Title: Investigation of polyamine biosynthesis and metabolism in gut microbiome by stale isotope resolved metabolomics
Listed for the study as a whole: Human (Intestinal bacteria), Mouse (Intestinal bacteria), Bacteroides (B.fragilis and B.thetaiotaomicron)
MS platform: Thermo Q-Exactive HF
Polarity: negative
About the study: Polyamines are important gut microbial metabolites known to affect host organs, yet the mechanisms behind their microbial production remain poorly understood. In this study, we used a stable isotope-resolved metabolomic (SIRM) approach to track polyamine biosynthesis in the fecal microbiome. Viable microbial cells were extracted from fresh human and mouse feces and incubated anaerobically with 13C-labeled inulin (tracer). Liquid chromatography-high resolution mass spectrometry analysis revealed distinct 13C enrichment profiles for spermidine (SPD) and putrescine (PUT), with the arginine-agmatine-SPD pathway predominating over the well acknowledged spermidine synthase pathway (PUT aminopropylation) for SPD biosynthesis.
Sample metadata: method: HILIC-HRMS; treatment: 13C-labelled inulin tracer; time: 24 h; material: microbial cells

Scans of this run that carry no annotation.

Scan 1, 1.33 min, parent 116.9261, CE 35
m/z (Th)	intensity
59.0119	2
60.9911	36
72.9675	11
73.0273	3
99.9234	14
116.9261	100

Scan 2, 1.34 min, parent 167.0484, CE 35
m/z (Th)	intensity
68.9936	100

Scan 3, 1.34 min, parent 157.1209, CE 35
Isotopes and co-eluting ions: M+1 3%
m/z (Th)	intensity
90.9689	1
97.0633	1
113.0583	2
157.1209	100

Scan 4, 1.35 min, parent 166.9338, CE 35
m/z (Th)	intensity
68.9936	100

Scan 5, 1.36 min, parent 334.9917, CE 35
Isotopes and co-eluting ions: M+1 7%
m/z (Th)	intensity
68.9936	100
166.9912	95

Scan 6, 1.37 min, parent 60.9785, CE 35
m/z (Th)	intensity
60.9910	100

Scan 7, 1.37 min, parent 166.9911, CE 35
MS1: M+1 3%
m/z (Th)	intensity
68.9936	100
166.9911	5

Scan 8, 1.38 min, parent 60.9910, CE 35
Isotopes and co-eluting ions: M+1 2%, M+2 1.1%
m/z (Th)	intensity
60.9911	100

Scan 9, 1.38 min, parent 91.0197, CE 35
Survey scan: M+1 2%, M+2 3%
m/z (Th)	intensity
59.9652	6
74.9885	100
75.9600	12
91.0198	50

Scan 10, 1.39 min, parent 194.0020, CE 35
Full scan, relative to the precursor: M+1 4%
m/z (Th)	intensity
68.9935	36
115.0016	7
130.9901	100
132.9880	35
152.9943	16
166.9908	12
176.8924	9
187.0451	8

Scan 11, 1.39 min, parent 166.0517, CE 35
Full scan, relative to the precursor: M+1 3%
m/z (Th)	intensity
68.9936	100

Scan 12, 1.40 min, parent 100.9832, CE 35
m/z (Th)	intensity
56.9938	100
60.9910	40
61.9864	9

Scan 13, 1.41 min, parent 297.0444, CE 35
m/z (Th)	intensity
149.0071	100
150.0070	6
223.0258	6
264.9820	55
265.9817	6
281.0131	31
282.0135	4
282.9929	8
297.0445	90

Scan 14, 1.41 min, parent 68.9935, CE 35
m/z (Th)	intensity
50.0017	1
68.9936	100

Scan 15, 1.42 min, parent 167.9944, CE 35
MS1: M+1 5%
m/z (Th)	intensity
68.9936	100

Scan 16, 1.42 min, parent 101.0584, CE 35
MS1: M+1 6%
m/z (Th)	intensity
56.9938	47
60.9910	19
61.9862	5
101.0585	100

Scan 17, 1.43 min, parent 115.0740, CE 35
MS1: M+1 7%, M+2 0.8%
m/z (Th)	intensity
71.0116	16
83.0115	25
84.0148	1
115.0740	100

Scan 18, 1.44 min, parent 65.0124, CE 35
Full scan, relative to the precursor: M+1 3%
m/z (Th)	intensity
64.0045	2
65.0124	100

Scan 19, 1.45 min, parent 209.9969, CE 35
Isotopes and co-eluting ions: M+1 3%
m/z (Th)	intensity
68.9936	100
89.0172	14
110.8517	16
166.0526	24
166.9914	35

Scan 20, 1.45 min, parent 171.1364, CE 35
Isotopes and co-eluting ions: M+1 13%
m/z (Th)	intensity
96.9578	1
127.0739	5
171.1365	100

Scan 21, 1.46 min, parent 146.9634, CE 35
m/z (Th)	intensity
61.9863	100
68.9936	9

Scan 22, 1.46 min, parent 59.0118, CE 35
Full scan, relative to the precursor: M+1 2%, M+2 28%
m/z (Th)	intensity
57.9737	1
59.0118	100

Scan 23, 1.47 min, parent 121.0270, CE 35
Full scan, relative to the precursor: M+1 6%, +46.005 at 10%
m/z (Th)	intensity
93.0323	100
94.0356	6
121.0271	42

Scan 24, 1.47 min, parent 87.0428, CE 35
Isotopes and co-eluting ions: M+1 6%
m/z (Th)	intensity
84.0484	1
87.0429	100

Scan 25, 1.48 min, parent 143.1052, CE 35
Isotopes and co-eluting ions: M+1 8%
m/z (Th)	intensity
68.9959	1
78.9977	1
83.0114	1
99.0426	1
99.9235	9
100.9234	1
143.1053	100

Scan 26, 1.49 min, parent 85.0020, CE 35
m/z (Th)	intensity
53.0724	1
57.0325	2
57.9914	5
66.0003	1
85.0021	100

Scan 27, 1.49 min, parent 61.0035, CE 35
m/z (Th)	intensity
60.9911	100

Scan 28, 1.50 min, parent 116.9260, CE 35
m/z (Th)	intensity
59.0119	3
60.9910	39
72.9675	13
73.0272	4
99.9234	16
116.9261	100

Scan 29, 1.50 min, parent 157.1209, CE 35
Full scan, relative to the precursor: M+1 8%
m/z (Th)	intensity
90.9691	1
97.0636	1
113.0584	2
157.1208	100

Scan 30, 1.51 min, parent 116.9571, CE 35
m/z (Th)	intensity
60.9910	100
72.9675	26
73.0272	8
99.9234	37
100.9235	4
